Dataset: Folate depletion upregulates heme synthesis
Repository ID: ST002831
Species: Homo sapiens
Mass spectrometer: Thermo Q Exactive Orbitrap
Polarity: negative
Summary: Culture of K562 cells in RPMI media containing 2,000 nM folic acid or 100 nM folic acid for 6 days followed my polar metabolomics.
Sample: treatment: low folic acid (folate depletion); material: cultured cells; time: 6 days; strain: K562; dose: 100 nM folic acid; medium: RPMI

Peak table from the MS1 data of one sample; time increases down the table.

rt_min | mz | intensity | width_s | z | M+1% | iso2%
9.38 | 173.045 | 1.1e5 | 17 | - | - | -
9.38 | 125.996 | 1.1e5 | 11 | - | - | -
9.38 | 303.026 | 1.0e5 | 15 | - | - | -
9.38 | 321.130 | 1.0e5 | 10 | - | - | -
9.38 | 84.009 | 9.8e4 | 21 | - | - | -
9.38 | 114.034 | 8.5e4 | 9 | - | - | -
9.41 | 226.035 | 6.4e5 | 15 | 1 | 14 | -
9.41 | 158.022 | 1.5e5 | 13 | - | - | -
9.41 | 537.051 | 1.4e5 | 7 | 1 | 28 | -
9.41 | 196.025 | 9.1e4 | 9 | - | - | -
9.41 | 531.034 | 8.5e4 | 7 | - | - | -
9.43 | 431.091 | 2.7e5 | 10 | 1 | 16 | 11
9.45 | 134.046 | 6.6e5 | 17 | - | - | -
9.45 | 515.070 | 5.4e5 | 9 | 1 | 20 | -
9.45 | 168.082 | 1.0e5 | 67 | - | - | -
9.48 | 254.078 | 2.4e5 | 11 | - | - | -
9.48 | 185.009 | 2.2e5 | 15 | - | - | -
9.48 | 141.019 | 1.8e5 | 17 | - | - | -
9.48 | 305.934 | 1.6e5 | 8 | - | - | -
9.48 | 651.110 | 1.3e5 | 13 | 1 | 29 | -
9.48 | 160.007 | 1.2e5 | 15 | - | - | -
9.48 | 369.988 | 1.0e5 | 10 | - | - | -
9.48 | 306.115 | 8.2e4 | 11 | - | - | -
9.52 | 129.541 | 3.2e5 | 13 | - | - | -
9.52 | 344.023 | 2.7e5 | 11 | - | - | -
9.52 | 76.521 | 2.4e5 | 15 | - | - | -
9.52 | 287.040 | 2.2e5 | 11 | 1 | 18 | -
9.52 | 143.046 | 1.9e5 | 17 | - | - | -
9.52 | 74.025 | 1.7e5 | 9 | - | - | -
9.52 | 153.067 | 1.6e5 | 15 | - | - | -
9.52 | 233.030 | 1.4e5 | 15 | - | - | -
9.52 | 185.057 | 1.4e5 | 13 | - | - | -
9.52 | 197.057 | 1.3e5 | 13 | - | - | -
9.52 | 163.025 | 1.2e5 | 13 | - | - | -
9.52 | 220.178 | 1.2e5 | 11 | - | - | -
9.52 | 228.099 | 1.1e5 | 14 | - | - | -
9.52 | 189.040 | 1.1e5 | 15 | - | - | -
9.52 | 231.014 | 1.1e5 | 11 | - | - | -
9.52 | 171.077 | 9.7e4 | 11 | - | - | -
9.52 | 363.056 | 9.5e4 | 23 | - | - | -
9.52 | 210.088 | 8.9e4 | 11 | - | - | -
9.52 | 262.086 | 8.8e4 | 9 | - | - | -
9.52 | 158.993 | 7.5e4 | 9 | - | - | -
9.54 | 288.066 | 5.1e5 | 13 | 1 | 24 | 7
9.54 | 657.127 | 1.3e5 | 14 | - | - | -
9.54 | 367.991 | 1.2e5 | 12 | - | - | -
9.56 | 157.014 | 7.6e5 | 15 | 1 | 7 | -
9.56 | 306.062 | 6.8e5 | 10 | - | - | -
9.56 | 306.053 | 2.6e5 | 12 | - | - | -
9.56 | 135.541 | 2.2e5 | 15 | - | - | -
9.56 | 183.030 | 2.1e5 | 13 | - | - | -
9.56 | 306.221 | 1.7e5 | 14 | - | - | -
9.56 | 177.034 | 1.5e5 | 17 | - | - | -
9.56 | 179.046 | 1.4e5 | 13 | - | - | -
9.56 | 215.056 | 1.2e5 | 9 | - | - | -
9.56 | 213.040 | 1.1e5 | 19 | - | - | -
9.56 | 297.025 | 8.2e4 | 14 | - | - | -
9.56 | 155.035 | 7.8e4 | 11 | - | - | -
9.57 | 237.545 | 3.3e5 | 11 | - | - | -
9.57 | 480.104 | 8.9e4 | 9 | - | - | -
9.59 | 171.139 | 3.0e5 | 728 | - | - | -
9.59 | 169.014 | 2.7e5 | 15 | - | - | -
9.59 | 263.041 | 1.8e5 | 20 | - | - | -
9.59 | 213.004 | 1.7e5 | 11 | - | - | -
9.59 | 306.105 | 1.6e5 | 13 | - | - | -
9.59 | 144.030 | 1.5e5 | 13 | - | - | -
9.59 | 314.051 | 1.5e5 | 17 | 1 | 20 | -
9.59 | 289.056 | 1.4e5 | 9 | - | - | -
9.59 | 475.048 | 1.3e5 | 11 | - | - | -
9.59 | 259.046 | 1.2e5 | 5 | - | - | -
9.59 | 349.041 | 1.2e5 | 8 | - | - | -
9.59 | 73.029 | 1.2e5 | 19 | - | - | -
9.59 | 382.101 | 8.7e4 | 11 | - | - | -
9.61 | 370.042 | 5.3e5 | 14 | 1 | 14 | -
9.61 | 348.057 | 3.2e5 | 12 | 1 | 12 | -
9.63 | 173.020 | 7.4e5 | 13 | - | - | -
9.63 | 279.036 | 7.1e5 | 12 | 1 | 8 | -
9.63 | 110.985 | 3.5e5 | 13 | - | - | -
9.63 | 215.020 | 3.5e5 | 32 | - | - | -
9.63 | 230.030 | 2.3e5 | 9 | - | - | -
9.63 | 219.051 | 2.2e5 | 15 | - | - | -
9.63 | 193.035 | 2.1e5 | 21 | - | - | -
9.63 | 796.230 | 1.9e5 | 9 | - | - | -
9.63 | 111.020 | 1.8e5 | 17 | - | - | -
9.63 | 521.132 | 1.6e5 | 10 | - | - | -
9.63 | 347.043 | 1.5e5 | 19 | - | - | -
9.63 | 285.049 | 1.4e5 | 9 | - | - | -
9.63 | 158.009 | 1.3e5 | 11 | - | - | -
9.63 | 127.004 | 1.3e5 | 39 | - | - | -
9.63 | 100.040 | 1.2e5 | 13 | - | - | -
9.63 | 235.046 | 1.1e5 | 12 | - | - | -
9.63 | 497.094 | 1.1e5 | 5 | - | - | -
9.63 | 305.936 | 1.0e5 | 9 | - | - | -
9.63 | 313.067 | 9.7e4 | 5 | - | - | -
9.63 | 423.030 | 9.3e4 | 13 | - | - | -
9.63 | 227.201 | 9.0e4 | 15 | - | - | -
9.63 | 228.051 | 8.5e4 | 8 | - | - | -
9.63 | 374.072 | 8.4e4 | 11 | - | - | -
9.63 | 116.035 | 7.8e4 | 15 | - | - | -
9.63 | 276.035 | 7.6e4 | 5 | - | - | -
